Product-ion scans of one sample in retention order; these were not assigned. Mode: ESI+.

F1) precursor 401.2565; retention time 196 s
peak(57.072, 6)
peak(59.061, 5)
peak(149.023, 10)
peak(211.148, 9)
peak(240.234, 6)
peak(289.065, 59)
peak(291.200, 10)
peak(323.226, 100)
peak(341.244, 29)
peak(341.260, 19)
peak(343.192, 15)
peak(352.220, 11)
peak(365.321, 12)
peak(383.252, 8)
peak(383.323, 18)
peak(383.336, 12)
peak(401.259, 41)

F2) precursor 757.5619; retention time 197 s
peak(413.265, 100)

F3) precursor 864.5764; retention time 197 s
peak(184.072, 17)
peak(738.466, 5)
peak(805.492, 2)
peak(828.548, 43)
peak(846.560, 50)
peak(864.572, 100)

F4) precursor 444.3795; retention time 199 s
peak(59.063, 53)
peak(149.026, 3)
peak(184.072, 2)
peak(310.219, 8)
peak(323.223, 5)
peak(324.226, 16)
peak(341.240, 3)
peak(342.237, 8)
peak(383.255, 2)
peak(384.252, 5)
peak(402.265, 2)
peak(427.305, 3)
peak(444.378, 100)

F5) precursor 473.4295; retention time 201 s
peak(59.064, 6)
peak(88.086, 5)
peak(88.112, 59)
peak(184.090, 10)
peak(340.305, 19)
peak(413.251, 30)
peak(413.269, 100)
peak(438.322, 5)
peak(473.431, 84)

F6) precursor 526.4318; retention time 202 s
peak(102.130, 3)
peak(104.105, 5)
peak(105.110, 3)
peak(133.083, 4)
peak(177.107, 5)
peak(184.073, 24)
peak(184.134, 3)
peak(185.079, 10)
peak(186.076, 4)
peak(186.086, 3)
peak(229.140, 7)
peak(239.153, 4)
peak(255.153, 2)
peak(327.200, 21)
peak(337.273, 8)
peak(375.252, 11)
peak(491.350, 3)
peak(491.376, 51)
peak(508.345, 4)
peak(508.366, 7)
peak(509.382, 4)
peak(509.404, 10)
peak(526.429, 100)

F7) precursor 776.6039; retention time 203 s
peak(140.068, 8)
peak(149.022, 27)
peak(167.033, 7)
peak(184.073, 30)
peak(219.178, 11)
peak(261.150, 5)
peak(279.157, 8)
peak(376.180, 5)
peak(391.284, 100)
peak(449.287, 4)
peak(636.409, 7)
peak(676.450, 9)
peak(702.381, 6)
peak(705.448, 5)
peak(716.369, 9)
peak(716.380, 4)
peak(717.405, 6)
peak(723.505, 8)
peak(740.522, 7)
peak(741.473, 14)
peak(758.466, 18)
peak(758.520, 23)
peak(758.560, 8)
peak(759.433, 7)
peak(759.491, 11)

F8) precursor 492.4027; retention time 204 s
peak(60.085, 6)
peak(102.126, 72)
peak(251.048, 31)
peak(299.202, 5)
peak(307.111, 47)
peak(322.312, 5)
peak(363.170, 78)
peak(397.275, 11)
peak(419.234, 69)
peak(475.185, 8)
peak(475.295, 100)
peak(492.407, 32)

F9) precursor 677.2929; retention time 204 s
peak(184.073, 10)
peak(353.189, 23)
peak(367.278, 5)
peak(393.088, 7)
peak(449.174, 8)
peak(581.240, 18)
peak(581.281, 24)
peak(617.155, 12)
peak(617.184, 51)
peak(637.287, 29)
peak(637.313, 100)
peak(659.300, 13)
peak(660.466, 19)
peak(677.302, 32)

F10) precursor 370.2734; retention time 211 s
peak(57.072, 3)
peak(88.112, 3)
peak(97.098, 6)
peak(123.114, 3)
peak(182.117, 4)
peak(185.059, 8)
peak(213.128, 3)
peak(215.142, 6)
peak(225.226, 5)
peak(241.123, 24)
peak(258.150, 5)
peak(297.185, 63)
peak(310.314, 7)
peak(311.292, 66)
peak(314.212, 30)
peak(353.252, 71)
peak(353.340, 54)
peak(370.269, 100)

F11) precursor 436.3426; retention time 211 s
peak(86.098, 6)
peak(88.110, 6)
peak(149.023, 56)
peak(157.100, 5)
peak(184.073, 27)
peak(195.116, 3)
peak(353.308, 4)
peak(383.320, 6)
peak(383.338, 9)
peak(391.267, 4)
peak(391.277, 6)
peak(391.290, 31)
peak(401.333, 33)
peak(401.357, 4)
peak(419.318, 7)
peak(419.355, 7)
peak(436.345, 100)

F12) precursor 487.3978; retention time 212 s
peak(59.060, 27)
peak(185.126, 31)
peak(451.365, 49)
peak(451.386, 74)
peak(469.381, 100)
peak(469.398, 75)

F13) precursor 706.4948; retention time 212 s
peak(104.106, 1)
peak(142.059, 1)
peak(184.073, 12)
peak(315.164, 1)
peak(316.163, 1)
peak(321.119, 1)
peak(337.271, 1)
peak(356.064, 1)
peak(357.074, 1)
peak(369.349, 6)
peak(383.330, 1)
peak(391.281, 3)
peak(392.301, 1)
peak(397.293, 6)
peak(496.310, 1)
peak(509.385, 1)
peak(593.396, 1)
peak(635.464, 1)
peak(646.431, 5)
peak(650.447, 1)
peak(653.479, 8)
peak(671.452, 3)
peak(671.477, 1)
peak(671.502, 1)
peak(688.495, 3)
peak(689.477, 4)
peak(689.499, 1)
peak(706.488, 100)

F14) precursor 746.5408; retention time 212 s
peak(177.090, 7)
peak(184.073, 20)
peak(413.272, 4)
peak(655.309, 9)
peak(673.318, 4)
peak(728.517, 81)
peak(746.530, 100)

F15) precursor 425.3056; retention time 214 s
peak(57.073, 4)
peak(149.023, 2)
peak(172.983, 3)
peak(184.069, 2)
peak(211.110, 10)
peak(211.123, 1)
peak(240.156, 3)
peak(267.172, 11)
peak(277.021, 2)
peak(279.086, 1)
peak(280.160, 1)
peak(313.185, 4)
peak(321.223, 6)
peak(323.237, 11)
peak(339.266, 1)
peak(340.262, 2)
peak(341.239, 4)
peak(351.231, 2)
peak(365.204, 1)
peak(365.321, 4)
peak(369.240, 7)
peak(383.338, 1)
peak(397.310, 7)
peak(397.340, 1)
peak(407.379, 2)
peak(408.328, 2)
peak(408.356, 3)
peak(425.312, 100)

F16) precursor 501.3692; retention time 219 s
peak(59.062, 19)
peak(367.331, 6)
peak(381.290, 4)
peak(441.306, 42)
peak(466.356, 9)
peak(501.367, 100)

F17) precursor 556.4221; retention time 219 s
peak(133.066, 6)
peak(133.085, 3)
peak(177.091, 58)
peak(251.084, 2)
peak(283.051, 3)
peak(283.151, 3)
peak(357.064, 7)
peak(371.107, 6)
peak(371.208, 13)
peak(371.226, 4)
peak(373.100, 3)
peak(383.327, 4)
peak(405.213, 2)
peak(411.307, 2)
peak(521.145, 4)
peak(521.357, 6)
peak(521.385, 3)
peak(539.413, 3)
peak(556.423, 100)

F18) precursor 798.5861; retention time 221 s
peak(149.023, 18)
peak(167.033, 7)
peak(184.073, 11)
peak(261.149, 4)
peak(279.159, 10)
peak(391.284, 100)
peak(762.537, 5)
peak(780.552, 38)

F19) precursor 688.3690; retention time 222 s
peak(105.070, 20)
peak(149.022, 18)
peak(167.038, 9)
peak(184.067, 14)
peak(253.127, 8)
peak(261.153, 10)
peak(271.137, 10)
peak(279.160, 7)
peak(285.171, 20)
peak(337.280, 6)
peak(369.351, 25)
peak(371.107, 6)
peak(385.336, 6)
peak(391.197, 12)
peak(391.290, 71)
peak(405.175, 6)
peak(413.217, 16)
peak(431.230, 54)
peak(511.242, 21)
peak(549.269, 26)
peak(551.281, 55)
peak(635.454, 6)
peak(635.491, 6)
peak(653.466, 12)
peak(671.332, 26)
peak(671.355, 54)
peak(671.460, 10)
peak(688.372, 100)

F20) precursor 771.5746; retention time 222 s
peak(184.072, 16)
peak(413.264, 100)
peak(753.523, 47)

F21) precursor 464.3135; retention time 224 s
peak(181.026, 8)
peak(181.048, 4)
peak(423.323, 32)
peak(447.287, 100)
peak(447.348, 9)
peak(464.312, 33)

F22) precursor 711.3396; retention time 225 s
peak(59.062, 7)
peak(147.115, 1)
peak(184.072, 4)
peak(321.322, 3)
peak(353.229, 19)
peak(368.332, 1)
peak(369.361, 3)
peak(400.361, 4)
peak(401.346, 3)
peak(402.337, 1)
peak(402.353, 1)
peak(413.269, 12)
peak(414.267, 2)
peak(560.355, 2)
peak(651.342, 4)
peak(651.408, 5)
peak(676.454, 2)
peak(693.466, 5)
peak(711.334, 100)

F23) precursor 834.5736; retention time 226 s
peak(576.269, 9)
peak(632.332, 10)
peak(660.402, 6)
peak(688.396, 7)
peak(761.486, 15)
peak(817.548, 100)
peak(834.575, 42)

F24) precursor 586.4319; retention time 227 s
peak(195.041, 4)
peak(313.163, 15)
peak(367.337, 48)
peak(383.332, 9)
peak(385.342, 3)
peak(397.295, 9)
peak(453.361, 5)
peak(467.371, 22)
peak(527.354, 14)
peak(551.422, 7)
peak(569.338, 2)
peak(569.406, 2)
peak(586.427, 100)

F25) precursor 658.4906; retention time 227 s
peak(133.063, 2)
peak(177.091, 31)
peak(273.108, 2)
peak(313.282, 2)
peak(327.178, 2)
peak(369.350, 11)
peak(369.371, 2)
peak(383.334, 5)
peak(459.252, 2)
peak(459.274, 2)
peak(465.362, 4)
peak(479.333, 5)
peak(605.464, 2)
peak(623.440, 5)
peak(623.488, 2)
peak(641.431, 2)
peak(656.360, 2)
peak(658.485, 100)

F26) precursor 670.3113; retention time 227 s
peak(369.343, 5)
peak(485.078, 4)
peak(491.378, 7)
peak(541.151, 10)
peak(541.178, 4)
peak(597.217, 31)
peak(653.275, 100)
peak(653.352, 8)
peak(653.372, 10)
peak(670.303, 20)

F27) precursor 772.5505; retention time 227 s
peak(184.073, 24)
peak(754.535, 100)
peak(772.546, 68)

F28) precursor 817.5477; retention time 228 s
peak(184.072, 73)
peak(185.076, 12)
peak(219.173, 6)
peak(336.187, 6)
peak(647.424, 5)
peak(761.480, 5)
peak(772.514, 7)
peak(781.546, 21)
peak(781.577, 9)
peak(788.531, 5)
peak(799.563, 100)

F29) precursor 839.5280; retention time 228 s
peak(184.072, 69)
peak(185.076, 9)
peak(439.296, 8)
peak(449.337, 12)
peak(656.494, 6)
peak(741.484, 7)
peak(780.489, 9)
peak(781.523, 8)
peak(803.544, 11)
peak(821.553, 100)
peak(836.855, 7)

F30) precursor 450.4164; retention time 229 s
peak(59.063, 74)
peak(60.064, 9)
peak(89.062, 16)
peak(151.092, 16)
peak(209.044, 6)
peak(277.214, 13)
peak(341.064, 13)
peak(347.314, 100)
peak(391.288, 18)
peak(433.314, 15)
peak(433.387, 33)
peak(433.420, 4)
peak(450.412, 63)

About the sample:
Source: Rattus norvegicus
Genotype: low capacity runner
Method: reversed phase LC-QTOF
Time: 52 weeks of diet
Treatment: ad libitum feeding
Feeding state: Fast
Material: plasma
Study: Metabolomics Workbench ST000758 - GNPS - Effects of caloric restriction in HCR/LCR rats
